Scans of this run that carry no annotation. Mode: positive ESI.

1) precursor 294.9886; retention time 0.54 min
77.0086,67
82.0139,96
99.9798,93
100.0244,1000
117.9905,735
118.0349,227
136.0011,409
266.9667,43
271.9730,416
289.9832,374

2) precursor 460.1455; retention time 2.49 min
315.0873,301
315.1238,259
333.0985,394
343.0816,273
343.1191,449
351.1092,278
361.0931,609
361.1299,417
379.1007,864
379.1454,329
389.0872,431
389.1289,526
397.1113,313
407.0916,879
407.1472,404
425.1015,1000
425.1644,287
443.1145,288

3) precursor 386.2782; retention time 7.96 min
119.0492,286
120.0525,345
121.0551,160
122.0570,54
192.1384,475
193.1419,1000
194.1447,949
195.1473,397

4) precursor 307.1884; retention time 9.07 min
261.2328,217
289.2276,1000
307.1884,187

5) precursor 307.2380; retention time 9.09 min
95.0856,51
105.0336,86
261.2329,222
289.2278,1000
307.2361,577

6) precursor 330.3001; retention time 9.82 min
81.0701,146
95.0855,151
97.1013,78
98.9842,106
102.0550,784
107.0855,82
109.1013,118
111.0805,79
116.0706,1000
120.0656,305
121.1012,95
123.1169,82
125.0961,167
135.1170,82
189.1120,106
231.2107,240
277.2162,162
295.2263,161

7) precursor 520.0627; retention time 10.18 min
186.9711,71
223.0639,1000
225.0431,813
227.0224,235
229.0016,83
241.0007,88
262.9693,93
280.9801,281
285.0097,83
358.9991,137
374.9867,66
392.9967,806
394.9760,528
411.0058,69
412.9865,842
467.0156,308
468.9952,79
485.0260,381

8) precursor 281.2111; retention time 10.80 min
79.0544,257
81.0701,531
93.0699,601
95.0856,517
105.0699,455
107.0856,519
119.0856,480
121.1012,348
133.1012,467
139.0754,301
147.0805,355
147.1169,378
161.0962,417
189.1638,736
221.1901,269
231.1746,441
249.1850,1000
281.2150,507

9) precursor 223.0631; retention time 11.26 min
81.0700,78
93.0700,86
95.0855,123
107.0856,77
114.1028,54
121.1010,62
136.0868,86
145.1011,60
149.0235,135
163.0580,86
163.1120,70
177.1132,130
187.1481,66
205.1214,58
205.1585,98
207.0327,80
209.0121,61
223.0638,1000

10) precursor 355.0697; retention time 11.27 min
81.0703,41
91.0574,1000
93.0366,45
95.0855,46
105.0336,67
107.0852,46
187.1116,68
268.9789,285
285.0098,791
303.0212,189
337.2542,45
355.0702,680

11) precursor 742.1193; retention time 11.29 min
91.0575,245
223.0638,310
225.0430,355
227.0222,150
259.0109,156
268.9784,167
285.0098,369
299.0621,308
304.9554,101
355.0021,112
355.0701,548
371.1013,182
392.9966,452
411.0067,1000
467.0153,347
468.9943,162
485.0259,766
541.0339,191

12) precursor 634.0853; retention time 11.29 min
91.0574,173
149.0450,49
167.0556,78
223.0638,268
225.0431,263
227.0224,64
281.0510,154
283.0305,84
285.0098,149
297.0827,67
299.0619,1000
355.0702,369
359.0288,80
371.1017,117
373.0813,40

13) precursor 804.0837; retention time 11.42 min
91.0575,1000
167.0559,388
223.0345,530
225.0313,277
241.0009,291
242.9975,586
259.0107,492
261.0078,777
279.0190,275
344.9779,333
356.9959,445
359.0295,263
394.9951,326
413.0043,577
418.9956,327
487.0253,314
603.0001,328
751.0356,957

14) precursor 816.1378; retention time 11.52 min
91.0575,597
167.0552,195
223.0637,604
225.0432,449
240.9998,336
259.0110,275
285.0100,654
299.0620,509
355.0037,186
355.0698,1000
359.0301,425
371.1016,262
392.9969,533
394.9763,199
412.9869,446
467.0137,196
485.0258,240
541.0326,336

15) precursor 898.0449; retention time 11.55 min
91.0575,1000
149.0453,409
167.0556,790
168.0562,134
221.0844,148
225.0433,200
239.0950,452
281.0520,142
285.0108,165
299.0620,859
300.0634,137
301.0607,131
344.9777,161
355.0694,139
418.9961,400
419.9973,158
420.9936,381
536.9688,116

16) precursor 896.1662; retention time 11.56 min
91.0574,1000
149.0450,636
167.0556,900
221.0847,287
225.0430,306
239.0951,635
285.0097,117
299.0621,671
344.9768,317
355.0695,157
359.0291,168
400.9846,146
415.0383,200
418.9951,863
460.9518,127
489.0537,188
534.9709,384
668.9532,115

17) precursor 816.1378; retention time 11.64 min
91.0574,380
223.0638,371
225.0431,378
227.0225,135
259.0108,216
268.9788,137
285.0099,471
299.0622,313
336.9876,99
355.0022,145
355.0702,590
359.0295,190
371.1013,170
392.9966,432
411.0070,1000
467.0154,258
485.0261,419
541.0336,237

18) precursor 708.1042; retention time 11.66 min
91.0574,191
149.0450,53
167.0556,90
223.0638,93
225.0429,88
281.0512,126
283.0305,97
285.0099,141
297.0827,69
299.0619,1000
355.0702,256
359.0287,74
371.1016,64
439.2032,85
495.2663,164
551.3289,83
607.3918,94
663.4542,68

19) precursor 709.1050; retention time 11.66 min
91.0575,303
167.0556,142
281.0507,142
285.0101,156
286.0104,138
299.0619,963
300.0625,1000
355.0703,193
356.0710,294
383.1410,167
439.2036,280
495.2660,396
496.2692,211
551.3301,185
607.3918,255
608.3943,169
663.4537,146
664.4586,169

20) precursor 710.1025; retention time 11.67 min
91.0575,339
167.0553,169
223.0635,102
225.0426,96
281.0517,124
283.0550,113
285.0088,98
287.0073,142
299.0612,834
300.0628,433
301.0595,1000
357.0680,295
361.0273,94
440.2076,145
495.2661,105
496.2701,208
552.3354,107
608.3980,128

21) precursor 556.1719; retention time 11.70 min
89.0596,68
91.0575,269
133.0858,46
223.0638,790
225.0423,525
227.0223,122
243.0699,51
268.9779,45
281.0509,148
283.0297,83
285.0099,203
297.0826,163
299.0618,1000
303.0195,47
355.0703,419
371.1014,141
373.0794,59

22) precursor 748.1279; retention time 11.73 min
91.0574,698
149.0452,110
167.0552,326
223.0635,336
225.0426,360
227.0215,62
239.0953,107
281.0519,160
281.7561,41
283.0297,93
297.0834,76
299.0619,1000
418.9934,61
475.0036,166
491.0345,217
534.9700,135
608.9874,131
644.8622,44

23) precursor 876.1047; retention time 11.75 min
91.0576,592
149.0455,172
167.0555,222
223.0341,292
225.0429,321
227.0228,246
241.0001,251
259.0111,578
344.9758,407
354.9998,164
392.9959,562
411.0072,1000
415.0363,343
418.9946,277
467.0149,333
485.0262,547
675.0209,180
823.0566,166

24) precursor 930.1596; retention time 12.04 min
91.0574,348
149.0449,113
167.0557,170
223.0637,167
225.0429,158
239.0944,60
268.9789,59
281.0512,127
283.0307,90
285.0096,211
297.0825,71
299.0619,1000
344.9779,61
355.0701,366
359.0285,244
371.1010,62
373.0804,55
429.0893,73

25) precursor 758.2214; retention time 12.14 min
91.0574,385
149.0450,204
167.0554,339
221.0843,109
225.0430,210
227.0219,41
239.0947,210
281.0511,151
283.0310,58
285.0091,93
299.0618,1000
341.0184,50
344.9771,143
355.0697,143
359.0284,335
415.0364,119
429.0899,100

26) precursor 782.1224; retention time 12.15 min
91.0574,339
149.0450,62
167.0555,83
223.0637,193
225.0430,151
239.0951,50
268.9785,86
281.0512,150
283.0304,93
285.0098,298
297.0827,54
299.0619,1000
303.0205,57
355.0701,462
359.0285,110
371.1021,53
373.0810,54
429.0887,41

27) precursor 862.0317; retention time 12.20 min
91.0574,181
149.0452,58
167.0554,81
223.0636,72
225.0434,123
281.0518,102
283.0309,129
285.0097,105
297.0824,46
299.0621,1000
344.9767,49
355.0714,144

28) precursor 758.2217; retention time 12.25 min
91.0574,382
149.0449,249
167.0556,342
221.0851,106
225.0432,206
227.0229,44
239.0948,218
281.0519,130
283.0320,62
285.0104,83
299.0619,1000
342.9974,40
344.9771,172
355.0699,129
359.0286,373
415.0363,112
429.0889,90
503.1065,66

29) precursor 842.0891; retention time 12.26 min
91.0574,463
149.0450,184
167.0555,284
223.0637,66
225.0430,89
239.0950,86
281.0510,129
283.0305,97
299.0619,1000
344.9766,377
359.0289,54
415.0368,294
418.9952,137
460.9510,57
475.0036,102
563.0740,51

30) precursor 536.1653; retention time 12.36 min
91.0574,123
149.0449,203
167.0555,274
223.0637,48
225.0430,46
239.0949,77
281.0510,158
283.0306,67
299.0618,1000
344.9767,158
359.0288,79
415.0368,122
503.1074,41

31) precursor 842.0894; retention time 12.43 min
91.0574,933
149.0450,533
167.0556,790
221.0844,162
225.0433,126
239.0952,399
281.0511,161
283.0313,80
299.0620,1000
344.9772,379
359.0313,103
415.0370,456
418.9958,487
460.9513,307
475.0045,155
478.9630,153
489.0567,177
549.0220,97

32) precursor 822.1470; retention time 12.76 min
91.0574,1000
149.0450,388
167.0556,727
221.0847,124
225.0433,128
239.0953,299
299.0619,247
344.9768,406
359.0292,90
400.9847,87
402.9622,65
415.0367,271
418.9955,578
460.9520,182
478.9621,78
489.0554,121
549.0217,101
594.9381,126

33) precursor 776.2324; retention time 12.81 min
91.0573,754
149.0448,210
167.0554,262
223.0636,343
225.0429,272
227.0221,68
268.9783,173
281.0509,154
285.0096,642
297.0826,73
299.0617,914
303.0201,102
341.0177,79
355.0699,1000
359.0284,623
371.1012,256
373.0804,107
429.0886,215

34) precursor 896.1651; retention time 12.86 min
91.0574,1000
149.0448,427
167.0558,701
221.0853,118
223.0641,285
225.0432,351
239.0950,256
268.9794,145
281.0505,125
285.0098,448
299.0614,600
355.0700,949
359.0283,208
371.1010,188
418.9954,293
460.9533,213
534.9700,357
623.0443,130

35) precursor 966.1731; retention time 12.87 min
91.0574,1000
149.0450,276
167.0557,334
223.0639,718
225.0437,797
227.0222,312
261.0095,302
268.9776,251
285.0095,631
299.0622,949
355.0701,833
359.0287,580
394.9941,595
411.0060,387
413.0042,865
469.0104,363
487.0248,398
543.0335,237

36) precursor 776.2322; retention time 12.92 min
91.0574,771
149.0449,196
167.0555,264
223.0639,302
225.0429,306
239.0952,70
268.9785,167
281.0515,126
283.0298,69
285.0099,572
297.0836,78
299.0619,901
303.0210,96
355.0701,1000
359.0287,604
371.1016,243
373.0803,113
429.0883,196

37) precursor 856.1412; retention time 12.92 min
91.0574,401
149.0450,82
167.0555,131
223.0638,189
225.0430,228
227.0227,56
239.0954,64
268.9785,72
281.0511,135
283.0306,121
285.0098,266
299.0619,1000
303.0210,51
355.0702,375
359.0288,297
371.1016,58
373.0804,53
429.0889,73

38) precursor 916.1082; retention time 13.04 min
91.0574,350
149.0450,136
167.0556,225
221.0843,49
223.0639,50
225.0432,98
239.0952,115
281.0511,119
283.0307,113
285.0098,107
297.0824,44
299.0620,1000
344.9769,91
355.0702,125
415.0369,69
418.9955,200
475.0033,58

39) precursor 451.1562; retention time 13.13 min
90.9768,181
131.0002,127
204.0450,278
205.0528,152
217.0521,125
218.0598,375
232.0762,141
246.0918,125
285.0093,132
297.0089,298
311.0242,128
367.0889,129
385.0965,221
387.1137,129
405.1221,501
423.1349,1000
428.1400,602
446.1499,324

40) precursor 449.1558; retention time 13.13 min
281.0987,45
355.0637,48
363.0716,75
367.1008,47
381.0819,162
383.0975,538
385.1129,182
403.1239,1000
408.1292,98
421.1346,791
426.1401,539
444.1511,112

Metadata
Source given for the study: environmental samples
MS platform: Q Exactive
Study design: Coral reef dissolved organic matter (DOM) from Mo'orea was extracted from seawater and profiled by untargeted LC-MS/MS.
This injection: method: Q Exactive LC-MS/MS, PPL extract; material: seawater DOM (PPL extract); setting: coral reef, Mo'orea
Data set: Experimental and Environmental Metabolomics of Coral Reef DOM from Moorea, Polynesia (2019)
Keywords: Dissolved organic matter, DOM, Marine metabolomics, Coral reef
